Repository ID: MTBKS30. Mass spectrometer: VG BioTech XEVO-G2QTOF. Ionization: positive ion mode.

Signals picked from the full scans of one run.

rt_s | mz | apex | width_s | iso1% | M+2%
648 | 255.231 | 2.5e2 | 4 | - | -
648 | 90.503 | 2.5e2 | 2 | - | -
648 | 195.991 | 1.3e2 | 4 | - | -
649 | 263.242 | 3.1e2 | 1 | - | -
649 | 297.237 | 2.5e2 | 1 | - | -
649 | 190.956 | 2.4e2 | 3 | - | -
649 | 268.268 | 2.3e2 | 1 | - | -
649 | 408.365 | 2.3e2 | 2 | - | -
649 | 255.235 | 3.0e2 | 1 | - | -
649 | 606.239 | 1.4e2 | 2 | - | -
649 | 607.269 | 1.3e2 | 2 | - | -
650 | 607.250 | 2.3e2 | 2 | - | -
650 | 149.023 | 2.0e2 | 2 | - | -
650 | 101.069 | 2.2e2 | 6 | - | -
650 | 149.928 | 1.8e2 | 2 | - | -
650 | 249.254 | 1.6e2 | 2 | - | -
650 | 503.323 | 1.3e2 | 3 | - | -
650 | 363.312 | 1.8e2 | 3 | - | -
650 | 104.108 | 1.7e2 | 1 | - | -
651 | 279.239 | 1.4e2 | 1 | - | -
651 | 547.346 | 1.2e2 | 2 | - | -
651 | 275.264 | 1.2e2 | 2 | - | -
651 | 227.197 | 1.7e2 | 4 | - | -
651 | 510.433 | 1.5e2 | 2 | - | -
652 | 265.255 | 2.5e2 | 1 | - | -
652 | 279.226 | 1.7e2 | 3 | - | -
652 | 284.912 | 1.5e2 | 4 | - | -
652 | 268.082 | 2.4e2 | 3 | - | -
652 | 139.988 | 1.4e2 | 4 | - | -
652 | 459.318 | 2.3e2 | 3 | - | -
652 | 213.187 | 1.4e2 | 3 | - | -
652 | 253.216 | 1.4e2 | 12 | - | -
652 | 353.085 | 1.3e2 | 5 | - | -
653 | 153.127 | 3.3e2 | 14 | - | -
653 | 449.105 | 2.7e2 | 4 | - | -
653 | 509.413 | 2.2e2 | 2 | - | -
653 | 269.279 | 1.7e2 | 1 | - | -
653 | 679.440 | 1.6e2 | 2 | - | -
653 | 371.101 | 1.3e2 | 2 | - | -
653 | 223.991 | 2.9e2 | 8 | - | -
653 | 269.245 | 2.2e2 | 2 | - | -
653 | 422.377 | 2.1e2 | 2 | - | -
653 | 213.220 | 1.7e2 | 3 | - | -
653 | 321.214 | 1.5e2 | 3 | - | -
653 | 167.143 | 1.2e2 | 1 | - | -
653 | 181.122 | 1.1e2 | 2 | - | -
653 | 282.277 | 2.6e2 | 4 | - | -
653 | 299.261 | 2.2e2 | 6 | - | -
653 | 391.284 | 1.8e2 | 3 | - | -
653 | 255.211 | 1.5e2 | 5 | - | -
653 | 746.563 | 1.4e2 | 4 | - | -
653 | 151.097 | 1.3e2 | 5 | - | -
653 | 311.294 | 1.3e2 | 5 | - | -
653 | 378.342 | 1.3e2 | 5 | - | -
653 | 767.488 | 1.1e2 | 2 | - | -
653 | 125.095 | 1.1e2 | 3 | - | -
654 | 268.085 | 2.3e2 | 2 | - | -
654 | 123.117 | 2.1e2 | 9 | - | -
654 | 438.373 | 1.9e2 | 5 | - | -
654 | 482.415 | 1.8e2 | 3 | - | -
654 | 297.231 | 1.8e2 | 4 | - | -
654 | 237.221 | 1.7e2 | 13 | - | -
654 | 373.263 | 1.7e2 | 5 | - | -
654 | 182.963 | 1.6e2 | 7 | - | -
654 | 635.398 | 1.5e2 | 2 | - | -
654 | 111.115 | 1.3e2 | 10 | - | -
654 | 465.374 | 3.6e2 | 4 | - | -
654 | 265.251 | 3.5e2 | 2 | - | -
654 | 371.261 | 3.3e2 | 4 | - | -
654 | 227.202 | 3.0e2 | 4 | - | -
654 | 927.242 | 2.6e2 | 5 | - | -
654 | 245.224 | 2.2e2 | 6 | - | -
654 | 411.223 | 1.9e2 | 5 | - | -
654 | 635.425 | 1.8e2 | 6 | - | -
654 | 199.170 | 1.7e2 | 6 | - | -
654 | 373.254 | 1.6e2 | 8 | - | -
654 | 509.402 | 1.6e2 | 3 | - | -
654 | 615.487 | 1.2e2 | 5 | - | -
654 | 240.156 | 3.3e2 | 4 | - | -
654 | 570.463 | 2.8e2 | 4 | - | -
654 | 352.323 | 2.7e2 | 5 | - | -
654 | 241.213 | 2.4e2 | 10 | - | -
654 | 518.368 | 1.9e2 | 4 | - | -
654 | 466.412 | 1.8e2 | 5 | - | -
654 | 658.503 | 1.5e2 | 5 | - | -
654 | 114.091 | 1.3e2 | 5 | - | -
654 | 199.202 | 1.2e2 | 3 | - | -
656 | 100.075 | 2.8e2 | 15 | - | -
656 | 184.132 | 2.7e2 | 6 | - | -
656 | 279.094 | 2.3e2 | 5 | - | -
656 | 335.198 | 2.2e2 | 4 | - | -
656 | 411.203 | 1.5e2 | 5 | - | -
656 | 83.084 | 1.4e2 | 5 | - | -
656 | 510.433 | 1.4e2 | 3 | - | -
656 | 345.250 | 1.3e2 | 6 | - | -
657 | 482.398 | 2.8e2 | 9 | - | -
657 | 268.080 | 2.5e2 | 3 | - | -
657 | 153.135 | 2.1e2 | 3 | - | -
657 | 235.144 | 1.4e2 | 4 | - | -
657 | 354.404 | 1.3e2 | 4 | - | -
